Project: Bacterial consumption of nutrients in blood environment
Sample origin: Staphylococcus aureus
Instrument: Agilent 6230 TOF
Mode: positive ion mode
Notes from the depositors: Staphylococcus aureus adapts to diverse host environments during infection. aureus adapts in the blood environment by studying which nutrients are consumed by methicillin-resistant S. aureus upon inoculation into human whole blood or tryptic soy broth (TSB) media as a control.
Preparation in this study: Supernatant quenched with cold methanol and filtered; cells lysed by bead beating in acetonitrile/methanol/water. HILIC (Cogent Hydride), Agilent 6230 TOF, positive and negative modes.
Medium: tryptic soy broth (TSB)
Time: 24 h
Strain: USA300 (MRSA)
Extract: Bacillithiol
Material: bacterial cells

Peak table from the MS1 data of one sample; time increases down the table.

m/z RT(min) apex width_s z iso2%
530.101 5.60 2.5e4 9 - -
56.050 5.60 2.3e4 14 - -
625.609 5.60 2.0e4 10 2 -
721.116 5.60 1.8e4 10 - -
228.097 5.60 1.7e4 9 - -
186.020 5.60 1.7e4 13 - -
210.226 5.60 1.3e4 6 - -
218.111 5.60 1.0e4 5 - -
213.127 5.60 6.8e3 13 - -
574.064 5.61 4.8e4 14 1 -
614.618 5.61 1.8e4 9 2 -
250.073 5.61 1.7e4 15 - -
336.160 5.61 1.7e4 5 - -
244.090 5.61 1.6e4 4 - -
541.093 5.61 1.4e4 11 2 -
347.210 5.61 1.4e4 6 - -
732.107 5.61 1.2e4 10 2 -
514.215 5.61 7.5e3 10 - -
805.632 5.61 7.5e3 8 - -
603.627 5.61 6.5e3 5 - -
524.387 5.61 6.2e3 17 - -
321.130 5.63 1.9e4 4 - -
636.600 5.63 1.5e4 12 2 -
86.036 5.63 1.4e4 7 - -
496.198 5.63 1.3e4 13 - -
427.206 5.63 1.0e4 9 - -
647.591 5.63 8.9e3 10 - -
810.511 5.63 8.6e3 11 1 -
816.622 5.63 7.7e3 9 - -
721.617 5.63 7.0e3 9 - -
141.140 5.63 6.7e3 7 - -
515.219 5.63 5.8e3 5 - -
229.160 5.65 5.0e4 8 - -
209.098 5.65 3.0e4 12 - -
404.238 5.65 1.4e4 10 - -
408.153 5.65 1.1e4 10 - -
280.128 5.65 6.2e3 6 - -
184.078 5.66 3.1e4 7 - -
233.057 5.66 2.6e4 22 - -
393.249 5.66 1.5e4 7 - -
203.108 5.66 1.5e4 8 - -
743.097 5.66 1.4e4 12 1 -
349.176 5.66 1.2e4 5 - -
242.127 5.66 8.1e3 11 - -
186.117 5.66 6.8e3 6 - -
413.329 5.66 6.2e3 14 - -
200.109 5.68 3.9e4 8 - -
297.065 5.68 2.5e4 27 - -
596.046 5.68 2.3e4 15 1 -
147.087 5.68 1.8e4 7 - -
140.144 5.68 1.5e4 9 - -
377.188 5.68 1.3e4 10 - -
424.166 5.68 1.1e4 15 - -
394.248 5.68 1.0e4 34 - -
279.141 5.68 8.0e3 6 - -
356.194 5.68 7.4e3 6 - -
266.153 5.68 6.1e3 7 - -
212.109 5.70 1.8e4 10 - -
425.180 5.70 9.2e3 11 - -
378.200 5.71 1.8e4 68 - -
466.229 5.71 1.3e4 8 - -
343.183 5.71 7.6e3 5 - -
213.124 5.71 7.2e3 13 - -
584.311 5.71 7.0e3 9 - -
268.150 5.71 6.2e3 16 - -
273.165 5.71 6.0e3 4 - -
267.142 5.73 3.3e4 9 - -
765.077 5.73 1.7e4 15 - -
154.125 5.73 1.6e4 11 - -
370.229 5.73 1.2e4 16 - -
787.059 5.73 1.1e4 14 - -
576.388 5.73 6.3e3 7 - -
613.343 5.73 6.0e3 10 - -
956.092 5.73 5.8e3 11 - -
734.471 5.75 1.6e4 12 1 -
196.101 5.75 1.1e4 14 - -
201.136 5.75 9.2e3 16 - -
242.168 5.75 8.9e3 9 - -
55.054 5.76 3.9e4 10 - -
57.059 5.76 1.8e4 8 - -
202.220 5.76 1.6e4 22 - -
348.197 5.76 1.6e4 10 - -
402.094 5.76 8.4e3 6 - -
795.518 5.76 6.9e3 21 - -
356.200 5.76 6.7e3 8 - -
379.196 5.76 6.0e3 18 - -
188.204 5.78 1.5e4 16 - -
218.154 5.78 1.4e4 8 - -
133.091 5.78 1.4e4 22 - -
277.195 5.78 1.4e4 11 - -
182.116 5.78 1.3e4 18 - -
511.295 5.78 1.2e4 5 - -
249.989 5.78 1.1e4 6 - -
116.115 5.78 8.8e3 6 - -
422.237 5.78 8.7e3 17 - -
543.452 5.78 8.0e3 7 - -
358.232 5.78 6.7e3 19 - -
826.221 5.78 6.3e3 12 - -
250.184 5.78 6.2e3 4 - -
508.243 5.80 4.5e4 10 1 -
82.034 5.80 4.4e4 15 - -
65.019 5.80 3.1e4 16 - -
822.555 5.80 2.8e4 8 1 22
312.236 5.80 2.2e4 12 - -
166.090 5.80 1.7e4 10 - -
349.185 5.80 1.6e4 17 - -
428.237 5.80 1.4e4 10 - -
696.639 5.80 1.4e4 9 1 -
626.335 5.80 1.1e4 10 1 -
322.191 5.80 9.6e3 10 - -
371.128 5.80 9.1e3 8 - -
618.408 5.80 8.5e3 8 - -
824.223 5.80 7.7e3 15 - -
540.325 5.80 6.8e3 20 - -
357.199 5.80 6.6e3 4 - -
333.203 5.80 6.5e3 4 - -
715.092 5.80 6.5e3 15 - -
513.289 5.80 6.2e3 5 - -
164.090 5.81 4.5e4 13 - -
263.108 5.81 4.3e4 10 - -
84.079 5.81 3.1e4 15 - -
142.160 5.81 2.5e4 10 - -
138.052 5.81 2.3e4 17 - -
108.042 5.81 2.3e4 16 - -
152.071 5.81 2.2e4 17 - -
217.113 5.81 1.8e4 17 - -
110.058 5.81 1.7e4 16 - -
79.990 5.81 1.7e4 20 - -
97.009 5.81 1.5e4 14 - -
169.094 5.81 1.5e4 23 - -
111.051 5.81 1.4e4 16 - -
165.112 5.81 1.4e4 26 - -
170.155 5.81 1.1e4 9 - -
163.004 5.81 1.1e4 19 - -
173.081 5.81 1.1e4 14 - -
385.168 5.81 9.7e3 22 - -
207.066 5.81 8.5e3 8 - -
121.975 5.81 8.0e3 15 - -
655.036 5.81 7.9e3 13 - -
284.205 5.81 6.7e3 7 - -
212.180 5.83 2.2e4 10 - -
261.134 5.83 2.2e4 14 - -
197.057 5.83 1.7e4 8 - -
229.192 5.83 1.4e4 7 - -
337.177 5.83 1.3e4 6 - -
133.131 5.83 9.5e3 20 - -
398.243 5.83 8.9e3 8 - -
185.120 5.83 8.8e3 9 - -
144.175 5.83 8.5e3 13 - -
522.333 5.83 8.3e3 6 - -
219.043 5.83 7.5e3 6 - -
667.398 5.83 7.1e3 5 - -
657.033 5.83 6.4e3 9 - -
425.284 5.83 6.3e3 6 - -
374.184 5.83 6.2e3 4 - -
562.255 5.83 5.8e3 9 - -
304.205 5.85 3.0e4 5 - -
269.116 5.85 2.3e4 13 - -
170.120 5.85 1.4e4 9 - -
504.291 5.85 9.2e3 11 - -
257.167 5.85 8.6e3 8 - -
291.016 5.85 8.4e3 5 - -
473.350 5.85 8.4e3 13 - -
151.086 5.85 8.4e3 15 - -
214.185 5.86 3.7e4 8 - -
846.568 5.86 2.6e4 11 1 -
170.152 5.86 1.1e4 4 - -
295.154 5.86 9.1e3 6 - -
370.234 5.86 8.6e3 5 - -
142.122 5.86 6.8e3 11 - -
527.857 5.86 6.7e3 7 - -
501.385 5.86 6.6e3 24 - -
481.277 5.86 6.3e3 15 - -
157.098 5.86 6.1e3 9 - -
542.256 5.86 5.8e3 16 - -
237.165 5.88 4.7e4 7 1 -
208.112 5.88 4.1e4 4 - -
290.190 5.88 2.1e4 4 - -
229.154 5.88 1.6e4 8 - -
232.136 5.88 1.5e4 7 - -
251.122 5.88 1.4e4 6 - -
538.389 5.88 7.6e3 16 - -
295.213 5.88 6.7e3 9 - -
970.426 5.88 6.0e3 183 - -
441.229 5.88 5.9e3 16 - -
366.237 5.88 5.8e3 6 - -
204.150 5.90 5.3e4 5 - -
302.202 5.90 5.2e4 7 - -
559.523 5.90 2.8e4 14 1 -
406.335 5.90 2.1e4 12 1 -
537.396 5.90 2.0e4 14 - -
453.216 5.90 1.9e4 46 - -
97.006 5.90 1.6e4 5 - -
303.201 5.90 1.2e4 4 - -
393.216 5.90 1.1e4 18 - -
395.178 5.90 1.1e4 9 - -
580.322 5.90 9.5e3 88 - -
342.192 5.90 9.1e3 7 - -
565.367 5.90 8.5e3 15 - -
840.594 5.90 8.5e3 9 - -
